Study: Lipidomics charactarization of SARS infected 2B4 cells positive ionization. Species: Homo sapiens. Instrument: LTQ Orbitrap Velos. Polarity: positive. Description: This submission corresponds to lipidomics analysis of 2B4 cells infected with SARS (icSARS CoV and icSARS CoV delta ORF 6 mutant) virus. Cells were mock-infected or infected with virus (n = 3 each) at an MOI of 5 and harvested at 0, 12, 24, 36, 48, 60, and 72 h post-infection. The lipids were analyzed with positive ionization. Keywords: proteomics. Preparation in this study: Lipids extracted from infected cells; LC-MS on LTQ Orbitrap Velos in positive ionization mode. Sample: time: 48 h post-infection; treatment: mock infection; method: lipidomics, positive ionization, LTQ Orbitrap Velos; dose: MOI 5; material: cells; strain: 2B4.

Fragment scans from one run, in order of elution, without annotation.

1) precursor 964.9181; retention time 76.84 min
Large, over 25% | 579.5601, 663.6678, 691.6991
Small, up to 5% | 664.7300

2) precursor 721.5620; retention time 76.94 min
Large, over 25% | 184.0729
Medium, 5 to 25% | 185.0768, 232.0880
Small, up to 5% | 308.3794, 322.2303, 359.1460, 411.6758, 469.1802, 632.4252, 713.8394

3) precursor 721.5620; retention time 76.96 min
Large, over 25% | 184.0189, 595.3909, 606.4508, 661.6235, 704.5648
Medium, 5 to 25% | 423.3451, 592.4182, 596.4994, 597.5789, 703.7873

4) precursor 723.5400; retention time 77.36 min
Large, over 25% | 599.5751, 706.6313
Medium, 5 to 25% | 249.3086, 360.3063, 364.2273, 365.3124, 595.5015, 597.3980, 625.5615, 705.6844

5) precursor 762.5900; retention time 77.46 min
Large, over 25% | 184.0072
Medium, 5 to 25% | 185.0311, 186.0223, 577.6463, 621.6963, 744.6339
Small, up to 5% | 378.2959, 745.6323

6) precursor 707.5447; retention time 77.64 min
Large, over 25% | 184.0063
Medium, 5 to 25% | 185.0676, 581.5093, 689.3401
Small, up to 5% | 561.6637, 583.6580, 592.5687, 609.7250

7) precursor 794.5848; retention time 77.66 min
Large, over 25% | 184.0367, 495.5508, 521.4733, 523.6094, 549.6019, 653.6983, 735.6273
Medium, 5 to 25% | 457.3666, 459.2986, 776.5656

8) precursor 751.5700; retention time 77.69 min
Large, over 25% | 277.3466, 364.2888, 365.3226, 388.3425, 390.2812, 391.2634, 393.3568, 610.6234, 627.5696, 733.8069

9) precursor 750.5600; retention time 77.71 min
Large, over 25% | 364.2487, 387.2786, 390.3629, 392.3115, 732.6829
Medium, 5 to 25% | 266.2414, 359.2742, 361.2776, 365.2201, 609.6522

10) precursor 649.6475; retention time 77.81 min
Large, over 25% | 183.1835, 309.3296, 325.3498, 347.3018, 365.3550, 631.6245, 632.6368, 649.6434
Medium, 5 to 25% | 155.1879, 239.2760

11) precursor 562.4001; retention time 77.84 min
Large, over 25% | 544.5024, 545.3596
Medium, 5 to 25% | 255.2974, 316.3854, 426.1118, 445.3693, 475.4297, 485.9113, 526.5729, 527.3990

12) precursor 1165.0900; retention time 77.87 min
Large, over 25% | 862.8503, 863.8445, 890.8945, 891.8923
Medium, 5 to 25% | 861.9197, 889.9601
Small, up to 5% | 892.6335

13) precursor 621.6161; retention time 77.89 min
Large, over 25% | 169.1679, 183.1924, 239.2770, 309.3505, 347.4189, 365.4249, 565.3906, 603.5778, 604.3942, 605.3584

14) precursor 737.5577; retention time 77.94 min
Large, over 25% | 263.2165, 475.2979, 527.5562, 719.4454, 720.5851
Medium, 5 to 25% | 184.1065, 455.3191, 473.4720, 613.6230, 663.4771

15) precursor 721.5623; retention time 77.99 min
Large, over 25% | 184.0548, 595.4672, 597.6092, 606.4194, 661.5608, 704.2689
Medium, 5 to 25% | 355.4155, 469.3499, 594.6464, 634.5059

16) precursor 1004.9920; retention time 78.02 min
Large, over 25% | 309.3410, 400.1803, 705.6769, 762.9402, 785.3329, 869.6840, 920.3997, 928.4927, 986.7036, 987.6027

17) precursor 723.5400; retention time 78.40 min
Large, over 25% | 599.5686, 664.5781
Medium, 5 to 25% | 249.2350, 359.3678, 365.3721, 577.6307, 597.4561, 625.5625, 705.3753, 706.5720

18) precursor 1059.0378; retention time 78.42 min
Large, over 25% | 647.8554, 690.8712, 790.7003, 881.8790, 927.9178, 1041.7159
Medium, 5 to 25% | 563.7542, 673.6832, 916.7619, 1040.7738

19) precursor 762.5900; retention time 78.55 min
Large, over 25% | 184.0174
Medium, 5 to 25% | 185.0677, 186.0781, 577.6328, 762.5848
Small, up to 5% | 378.3105, 427.9190, 498.5114, 621.5975, 745.0319

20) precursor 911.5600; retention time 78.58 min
Large, over 25% | 283.0070, 651.5901
Medium, 5 to 25% | 629.6599, 649.6264, 650.6066, 669.6721
Small, up to 5% | 627.4689, 826.7095, 893.8452

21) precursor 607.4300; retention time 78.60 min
Large, over 25% | 551.3882
Medium, 5 to 25% | 265.2956, 266.2491, 267.2582, 268.3204, 322.3762, 495.3937, 598.7783
Small, up to 5% | 279.2075, 532.5322

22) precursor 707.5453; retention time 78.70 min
Large, over 25% | 184.0900
Medium, 5 to 25% | 185.0882, 689.7663
Small, up to 5% | 451.4978, 581.4448, 592.5106, 690.5180

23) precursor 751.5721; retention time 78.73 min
Large, over 25% | 277.3151, 361.3314, 364.3343, 365.3054, 387.4572, 388.4702, 390.3119, 391.3564, 393.2953, 733.7165

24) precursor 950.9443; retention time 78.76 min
Large, over 25% | 302.9261, 605.5422, 647.6992, 649.7078, 651.5999, 677.6956, 691.5720, 695.8505, 865.6080, 934.0168

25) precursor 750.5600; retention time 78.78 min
Large, over 25% | 364.2480, 387.3362, 390.3678, 392.2438
Medium, 5 to 25% | 359.3462, 361.2911, 365.2919, 386.4365, 609.5914, 732.7983

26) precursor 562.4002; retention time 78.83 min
Large, over 25% | 516.5821, 544.5001, 545.6080, 553.4078
Medium, 5 to 25% | 239.2916, 255.2933, 280.2906, 426.3743, 452.4480, 532.6007

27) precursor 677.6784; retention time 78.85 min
Large, over 25% | 169.1696, 211.2242, 239.2539, 267.2557, 325.3070, 393.3926, 617.5349, 621.4120, 660.4741, 661.3783

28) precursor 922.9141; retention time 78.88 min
Large, over 25% | 577.6072, 641.7217, 651.7312, 662.7239, 905.3720
Medium, 5 to 25% | 603.6397, 640.7511, 661.6988, 663.8351, 838.3801

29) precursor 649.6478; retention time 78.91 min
Large, over 25% | 155.1600, 169.1268, 183.1624, 197.2541, 297.2395, 375.4333, 393.4348, 593.6448, 631.6971, 632.5582

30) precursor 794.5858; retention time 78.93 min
Large, over 25% | 184.1209, 521.4320, 523.5825, 549.5527, 653.5653, 735.5450, 777.6703
Medium, 5 to 25% | 457.2885, 495.4088, 535.5669

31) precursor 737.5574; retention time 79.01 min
Large, over 25% | 263.2072, 601.5609, 719.6061
Medium, 5 to 25% | 265.2824, 449.2375, 455.4037, 475.4055, 663.4824, 718.7072, 720.3618

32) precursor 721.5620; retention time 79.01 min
Large, over 25% | 184.0728
Medium, 5 to 25% | 185.0766
Small, up to 5% | 146.1508, 240.2525, 243.8944, 296.7538, 398.4045, 421.4030, 491.1487, 629.1298

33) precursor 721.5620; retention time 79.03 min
Large, over 25% | 184.0419, 595.4118, 597.5438, 606.5111, 661.5108, 703.7488, 704.6257
Medium, 5 to 25% | 185.0348, 580.6830, 598.6438

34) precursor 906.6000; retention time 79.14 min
Large, over 25% | 577.6072, 579.6908, 605.6011, 607.6715, 633.6042, 646.5203, 821.5601
Medium, 5 to 25% | 606.6100, 635.7094, 888.3777

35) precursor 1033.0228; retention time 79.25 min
Large, over 25% | 409.3469, 619.7059, 746.7009, 804.8500, 887.4108, 932.5663, 947.7007, 948.6360, 998.6880, 1016.1738

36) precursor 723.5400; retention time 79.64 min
Large, over 25% | 599.5358
Medium, 5 to 25% | 249.2723, 359.3336, 364.2779, 365.2462, 597.3802, 600.6072, 664.5134, 705.5743, 706.5399

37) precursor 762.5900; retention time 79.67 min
Large, over 25% | 184.0173
Medium, 5 to 25% | 184.9951, 186.0830, 577.6525, 744.4750
Small, up to 5% | 385.3760, 621.6423, 719.5964, 745.5842

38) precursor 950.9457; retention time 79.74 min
Large, over 25% | 605.6449, 649.7819, 651.6064, 677.7792, 865.7203, 916.1590, 932.6001, 933.8334
Medium, 5 to 25% | 678.8665, 689.6915

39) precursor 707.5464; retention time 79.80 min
Large, over 25% | 183.9957
Medium, 5 to 25% | 185.0556, 451.4823, 580.4553, 581.4847, 592.5539, 689.5874, 690.6782, 698.6235
Small, up to 5% | 296.2167

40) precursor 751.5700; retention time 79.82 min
Large, over 25% | 364.2487, 365.2269, 387.3051, 388.3130, 390.3048, 391.3325, 610.7201, 733.6700
Medium, 5 to 25% | 362.4240, 392.3500

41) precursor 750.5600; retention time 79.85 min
Large, over 25% | 364.2328, 387.3766, 390.2884, 392.3244, 732.6082
Medium, 5 to 25% | 359.3937, 361.3560, 365.3320, 386.4470, 609.5419

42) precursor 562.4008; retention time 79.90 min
Large, over 25% | 544.5383, 545.3477
Medium, 5 to 25% | 311.3176, 326.2961, 422.4747, 427.2627, 437.2809, 516.5129, 520.7001, 553.8916

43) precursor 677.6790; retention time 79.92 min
Large, over 25% | 155.1556, 184.0959, 253.1631, 309.3228, 369.4263, 617.4883, 621.4710, 659.6996, 660.6366
Medium, 5 to 25% | 211.2135

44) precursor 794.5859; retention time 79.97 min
Large, over 25% | 184.0702, 521.4949, 523.5726, 549.5715, 653.6893, 794.5745
Medium, 5 to 25% | 457.3262, 535.5426, 551.5828, 735.5465

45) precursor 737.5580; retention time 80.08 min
Large, over 25% | 263.2077
Medium, 5 to 25% | 210.9606, 319.2013, 475.3866, 519.2883, 601.8015, 663.6180, 678.4401, 719.7413, 720.6252

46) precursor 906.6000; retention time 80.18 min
Large, over 25% | 605.6946, 606.6546, 607.7101, 646.4482, 821.6288
Medium, 5 to 25% | 577.7037, 604.6424, 633.6910, 664.6997, 822.6809

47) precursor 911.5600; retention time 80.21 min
Large, over 25% | 282.9897, 651.5773
Medium, 5 to 25% | 629.6859, 649.5966, 650.6321

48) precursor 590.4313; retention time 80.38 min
Large, over 25% | 573.4396
Medium, 5 to 25% | 555.3873, 572.6729, 574.2335
Small, up to 5% | 452.7930, 503.5262, 519.6990

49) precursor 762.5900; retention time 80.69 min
Large, over 25% | 184.0003, 185.0092, 577.5388
Medium, 5 to 25% | 186.0454, 378.3177
Small, up to 5% | 744.4683, 745.5150

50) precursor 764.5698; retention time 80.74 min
Large, over 25% | 623.5787
Medium, 5 to 25% | 184.0453, 378.3372, 427.2705, 493.3188, 521.6152, 704.8916, 705.6040, 721.5531, 746.5964

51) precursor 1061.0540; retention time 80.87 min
Large, over 25% | 553.5991, 691.5186, 740.6788, 762.0322, 780.6519, 886.5039, 1007.9442, 1028.8762, 1042.6967, 1044.4689

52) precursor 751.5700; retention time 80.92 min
Large, over 25% | 364.3601, 365.3098, 387.3740, 388.4045, 390.3115, 391.2484, 610.6544, 627.6026, 733.7411
Medium, 5 to 25% | 708.6273

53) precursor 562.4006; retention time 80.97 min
Large, over 25% | 280.2971, 527.5252, 544.6128, 545.4762
Medium, 5 to 25% | 255.1717, 324.3081, 418.4156, 502.3662, 504.1698, 548.1465

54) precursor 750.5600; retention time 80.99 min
Large, over 25% | 364.2438, 387.2615, 390.2672, 392.3828, 732.6050
Medium, 5 to 25% | 359.3267, 361.2332, 365.3200, 366.2360, 609.5746

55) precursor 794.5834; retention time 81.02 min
Large, over 25% | 184.0093, 523.5185, 549.6183, 653.6255, 735.6337
Medium, 5 to 25% | 495.5055, 521.4290, 535.6364, 551.6094, 777.7058

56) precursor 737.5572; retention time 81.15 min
Large, over 25% | 263.2177, 719.6874
Medium, 5 to 25% | 184.0230, 301.3104, 475.3620, 601.5837, 613.6664, 663.4390, 702.6495, 710.2947

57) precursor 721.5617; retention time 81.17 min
Large, over 25% | 184.0733, 595.4422, 606.5082, 661.6003, 704.4716
Medium, 5 to 25% | 185.1017, 433.3653, 596.3109, 597.5798, 605.5880

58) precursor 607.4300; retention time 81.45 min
Large, over 25% | 551.3577
Medium, 5 to 25% | 265.2468, 266.2298, 267.2303, 268.2790, 321.3245, 495.3185, 598.4213
Small, up to 5% | 322.2819, 532.5789

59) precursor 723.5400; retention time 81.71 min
Large, over 25% | 364.2869, 599.6100
Medium, 5 to 25% | 360.3130, 365.3510, 597.2283, 625.7270, 663.4580, 664.5184, 705.5831, 706.5286

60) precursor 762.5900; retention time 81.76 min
Large, over 25% | 184.0247, 185.0705
Medium, 5 to 25% | 186.0185, 577.6764
Small, up to 5% | 378.2165, 506.3644, 744.7291

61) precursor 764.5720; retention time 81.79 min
Large, over 25% | 184.0592, 623.5602
Medium, 5 to 25% | 185.1112, 378.3693, 493.5885, 521.4891, 704.5547, 705.5601, 746.7835, 747.7047

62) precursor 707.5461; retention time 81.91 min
Large, over 25% | 184.0511
Medium, 5 to 25% | 184.9923, 561.6932, 592.4396, 689.7173
Small, up to 5% | 576.3594, 580.4426, 581.3887, 583.6138, 598.3451

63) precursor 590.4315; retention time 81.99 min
Large, over 25% | 573.4992
Medium, 5 to 25% | 530.2786, 572.5764
Small, up to 5% | 317.3782, 379.2807, 440.4078

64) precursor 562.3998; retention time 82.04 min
Large, over 25% | 255.1890, 428.3842, 516.6065, 544.6014, 545.4719
Medium, 5 to 25% | 280.3413, 284.2009, 420.4881, 461.0322, 491.4884

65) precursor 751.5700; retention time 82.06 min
Large, over 25% | 364.3142, 365.3073, 387.3910, 388.3307, 390.3418, 391.2732, 392.3048, 627.8112, 733.5980
Medium, 5 to 25% | 610.6546

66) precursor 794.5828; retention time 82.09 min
Large, over 25% | 184.0847, 521.5555, 523.5273, 549.5560, 653.6027, 735.6132
Medium, 5 to 25% | 457.3395, 535.5193, 537.6151, 777.7874

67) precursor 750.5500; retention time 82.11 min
Large, over 25% | 364.2760, 387.3171, 390.2776, 392.2961, 732.5572
Medium, 5 to 25% | 359.3643, 361.3326, 609.5887, 707.6485, 733.3966

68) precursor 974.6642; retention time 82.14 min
Large, over 25% | 262.2759, 427.5136, 611.5948, 627.6161, 655.7718, 703.8180, 939.8476, 956.8263, 958.0800
Medium, 5 to 25% | 838.7609

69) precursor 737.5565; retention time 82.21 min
Large, over 25% | 263.2805, 475.4003, 601.6047, 663.7004, 677.5911, 719.7536
Medium, 5 to 25% | 184.0993, 339.4046, 519.4584, 606.3306

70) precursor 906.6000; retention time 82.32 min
Large, over 25% | 605.6928, 607.6973, 646.6385, 821.6969
Medium, 5 to 25% | 286.9630, 577.7792, 606.5583, 623.6295, 877.5583, 888.6537

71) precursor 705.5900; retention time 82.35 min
Large, over 25% | 184.0238
Medium, 5 to 25% | 579.3451, 687.5864
Small, up to 5% | 184.9716

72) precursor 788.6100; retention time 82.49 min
Large, over 25% | 184.0276, 603.5949
Medium, 5 to 25% | 185.1154, 647.5698, 729.6763, 771.4517
Small, up to 5% | 605.9676, 745.6940, 770.5328

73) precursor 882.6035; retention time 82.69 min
Large, over 25% | 287.0410, 599.5891, 600.6469, 622.6094, 625.4893
Medium, 5 to 25% | 581.7315, 601.6862, 609.6821, 621.5418, 823.6689

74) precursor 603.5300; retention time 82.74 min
Large, over 25% | 265.2407, 341.2951, 529.5771
Medium, 5 to 25% | 149.1184, 163.1617, 247.2267, 263.2650, 319.3792, 321.2025, 547.6376

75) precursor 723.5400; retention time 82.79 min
Large, over 25% | 599.5684
Medium, 5 to 25% | 249.2648, 364.3533, 365.2296, 597.4926, 600.5651, 625.6340, 664.5972, 679.4406, 706.5851

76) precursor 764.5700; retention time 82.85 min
Large, over 25% | 184.0561, 493.4283, 579.5918, 623.6349, 705.5470
Medium, 5 to 25% | 378.2064, 521.5008, 721.6411, 746.7619, 747.6747

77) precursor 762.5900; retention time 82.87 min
Large, over 25% | 184.0298
Medium, 5 to 25% | 185.0159, 186.0636, 577.5615, 621.6818, 719.5191, 745.5930

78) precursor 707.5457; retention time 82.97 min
Large, over 25% | 183.9922, 581.2412
Medium, 5 to 25% | 185.1071, 186.1205, 561.6868, 592.5172, 606.5951, 609.5887, 672.5038, 689.6556

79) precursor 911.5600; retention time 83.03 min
Large, over 25% | 282.9697, 651.6837
Medium, 5 to 25% | 629.6384, 649.6660, 650.6473
Small, up to 5% | 286.9966, 627.5739, 669.6813

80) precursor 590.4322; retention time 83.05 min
Large, over 25% | 573.4844
Medium, 5 to 25% | 530.5911
Small, up to 5% | 447.4147

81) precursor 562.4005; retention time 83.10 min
Large, over 25% | 503.4947, 544.4507, 545.4794
Medium, 5 to 25% | 266.1560, 279.2619, 500.5202, 518.2695, 523.8355, 530.5035, 532.3530

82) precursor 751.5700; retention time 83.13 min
Large, over 25% | 364.2673, 365.2530, 387.3430, 388.2460, 390.2855, 391.3425, 392.3784, 393.2910, 610.6401, 733.6250

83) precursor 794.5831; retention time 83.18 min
Large, over 25% | 183.9881, 459.2948, 521.5343, 523.5692, 537.4805, 653.5461, 735.6127, 777.7191
Medium, 5 to 25% | 509.5434, 535.5704

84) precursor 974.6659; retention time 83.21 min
Large, over 25% | 405.3407, 485.4219, 627.5376, 673.9686, 677.7953, 789.6112, 843.5524, 889.4810, 956.8967, 957.8953

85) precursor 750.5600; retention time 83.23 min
Large, over 25% | 364.3057, 387.3374, 390.2597, 392.3187, 732.5996
Medium, 5 to 25% | 359.2627, 361.3657, 365.3052, 609.6758, 707.5684

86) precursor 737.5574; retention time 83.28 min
Large, over 25% | 263.2530, 737.5679
Medium, 5 to 25% | 211.0370, 283.3223, 527.6725, 601.6329, 625.5821, 663.5604, 677.5104, 720.5991

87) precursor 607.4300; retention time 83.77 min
Large, over 25% | 551.4053
Medium, 5 to 25% | 248.1917, 249.3039, 265.2767, 266.2227, 267.1819, 322.2718, 495.3830, 589.6243, 598.8683

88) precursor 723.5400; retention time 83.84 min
Large, over 25% | 599.5734
Medium, 5 to 25% | 364.2661, 365.3138, 577.5404, 597.5114, 608.5897, 625.6005, 664.5720, 705.5292, 706.6149

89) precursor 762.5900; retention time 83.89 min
Large, over 25% | 183.9926, 185.0428, 577.5486
Medium, 5 to 25% | 186.0968, 719.5129, 744.8629
Small, up to 5% | 378.4150, 621.6957, 745.7490

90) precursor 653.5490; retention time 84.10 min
Large, over 25% | 157.1161, 161.1591, 171.1040, 201.1750, 267.2921, 341.3943, 367.3189, 369.2274, 635.0405, 636.1354

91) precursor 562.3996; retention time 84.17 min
Large, over 25% | 256.2402, 279.3018, 301.3213, 476.4875, 544.4282, 545.4001
Medium, 5 to 25% | 325.3940, 475.4199, 514.4277, 532.4528

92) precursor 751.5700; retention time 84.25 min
Large, over 25% | 364.3534, 365.3278, 388.2918, 390.3887, 391.3551, 392.4131, 627.6893, 733.5903
Medium, 5 to 25% | 362.3292, 653.5981

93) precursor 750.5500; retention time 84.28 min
Large, over 25% | 364.3169, 387.3134, 390.3155, 732.6620
Medium, 5 to 25% | 359.2887, 361.3507, 366.3579, 392.3660, 609.6650, 733.4933

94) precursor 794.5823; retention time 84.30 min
Large, over 25% | 183.9688, 523.5352, 653.6352, 735.4978, 794.5926
Medium, 5 to 25% | 457.2438, 521.4913, 535.5154, 537.6097, 549.4711

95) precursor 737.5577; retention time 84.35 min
Large, over 25% | 263.2676, 519.5530, 601.6271, 663.6135, 677.4053, 719.9052
Medium, 5 to 25% | 583.6120, 591.6138, 602.5464, 625.6688

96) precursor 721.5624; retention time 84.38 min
Large, over 25% | 184.0011, 595.4539, 597.5366, 606.4200, 661.5161, 703.7381, 704.6035
Medium, 5 to 25% | 580.6055, 623.5290, 709.6841

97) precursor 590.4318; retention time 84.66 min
Large, over 25% | 573.4876
Medium, 5 to 25% | 265.2780, 529.8325, 572.3391, 574.4133
Small, up to 5% | 348.3932, 380.3772, 425.7808, 447.3436, 562.5053

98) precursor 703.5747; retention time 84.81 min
Large, over 25% | 184.0201
Medium, 5 to 25% | 364.3070, 365.3119, 685.6262
Small, up to 5% | 605.5960, 686.6025, 695.0968

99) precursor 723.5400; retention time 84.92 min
Large, over 25% | 599.6333
Medium, 5 to 25% | 249.2664, 577.6362, 597.4144, 618.4658, 664.5297, 706.5579
Small, up to 5% | 359.4014, 467.5443, 600.6273

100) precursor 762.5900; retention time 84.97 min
Large, over 25% | 184.0161, 185.0286
Medium, 5 to 25% | 186.0498, 378.3278, 577.6229, 743.7416, 744.7413
Small, up to 5% | 309.3448, 524.5125, 621.7131

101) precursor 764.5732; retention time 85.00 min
Large, over 25% | 623.6393
Medium, 5 to 25% | 184.1215, 378.2675, 387.2983, 493.5319, 579.6264, 640.5941, 663.5488, 705.4943, 721.5859

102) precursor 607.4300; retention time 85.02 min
Large, over 25% | 551.4394
Medium, 5 to 25% | 265.2060, 266.2297, 267.2680, 495.3156
Small, up to 5% | 247.2672, 322.2751, 598.9183

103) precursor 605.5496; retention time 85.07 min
Large, over 25% | 265.2353, 267.3036, 605.5543
Medium, 5 to 25% | 247.2286, 249.2840, 266.2590, 321.3149, 341.3120, 531.6318
Small, up to 5% | 151.1474

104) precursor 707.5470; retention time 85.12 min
Large, over 25% | 184.0510, 185.0890
Medium, 5 to 25% | 497.6904, 546.7256, 580.2734, 581.4833, 583.7519, 592.3790, 606.5203, 689.6087

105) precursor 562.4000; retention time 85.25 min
Large, over 25% | 527.4369, 544.4566, 545.4854
Medium, 5 to 25% | 309.2955, 321.3036, 355.2707, 436.2438, 459.4148, 500.5181, 506.1490

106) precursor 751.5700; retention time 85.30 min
Large, over 25% | 364.3671, 365.2687, 387.2506, 388.2935, 390.3672, 391.3657, 392.3899, 610.5510, 627.5886, 733.7050

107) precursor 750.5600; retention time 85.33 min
Large, over 25% | 364.3160, 387.3431, 390.3849, 732.6603
Medium, 5 to 25% | 359.3367, 361.3842, 392.3580, 609.4592, 626.5859, 707.5471

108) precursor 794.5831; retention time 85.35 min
Large, over 25% | 184.0286, 521.5051, 523.5959, 549.5963, 653.5810, 735.6938, 777.6198
Medium, 5 to 25% | 459.2794, 495.4196, 535.5877

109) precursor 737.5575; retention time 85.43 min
Large, over 25% | 263.2750
Medium, 5 to 25% | 349.2088, 419.3113, 475.3846, 601.8277, 663.4803, 668.0095, 677.7351, 719.5542, 721.2355

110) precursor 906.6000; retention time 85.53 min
Large, over 25% | 605.7052, 646.7360, 747.5432, 821.6544, 847.7594
Medium, 5 to 25% | 607.7040, 789.7713, 819.5728, 889.1033, 889.8735

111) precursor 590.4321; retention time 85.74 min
Large, over 25% | 573.4517
Medium, 5 to 25% | 530.4170
Small, up to 5% | 291.2565, 321.3329, 324.2972, 385.4117, 403.2490, 447.4184, 505.2959, 555.6031

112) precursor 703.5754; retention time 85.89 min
Large, over 25% | 184.0164
Medium, 5 to 25% | 364.2954, 365.2790, 685.5667, 694.9361
Small, up to 5% | 605.5600

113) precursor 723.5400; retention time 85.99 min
Large, over 25% | 599.5184, 706.5427
Medium, 5 to 25% | 249.2904, 364.3745, 365.3127, 597.4860, 600.7465, 625.5968, 664.5722, 705.7806

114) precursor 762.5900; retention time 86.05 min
Large, over 25% | 184.0275, 577.6548
Medium, 5 to 25% | 185.0784, 186.0503, 378.3900, 745.7241
Small, up to 5% | 497.3330, 621.7266, 719.5767, 744.8930

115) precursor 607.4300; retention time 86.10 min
Large, over 25% | 266.2393, 551.3508
Medium, 5 to 25% | 248.2704, 267.3344, 321.2878, 495.3606, 589.3832, 598.6175
Small, up to 5% | 268.2726, 590.3141

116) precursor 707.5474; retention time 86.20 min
Large, over 25% | 184.0295
Medium, 5 to 25% | 184.9389, 581.4717, 609.6432, 689.5391
Small, up to 5% | 293.2979, 473.4292, 480.3920, 617.7618, 647.7098

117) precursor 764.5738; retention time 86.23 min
Large, over 25% | 623.5919, 705.6329
Medium, 5 to 25% | 184.1467, 378.3182, 521.6228, 577.7213, 578.8396, 629.4700, 721.5350, 746.3035

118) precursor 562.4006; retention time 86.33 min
Large, over 25% | 368.3676, 475.4037, 478.3952, 502.2561, 544.5901, 545.5290
Medium, 5 to 25% | 450.4037, 520.5911, 524.4607, 553.9460
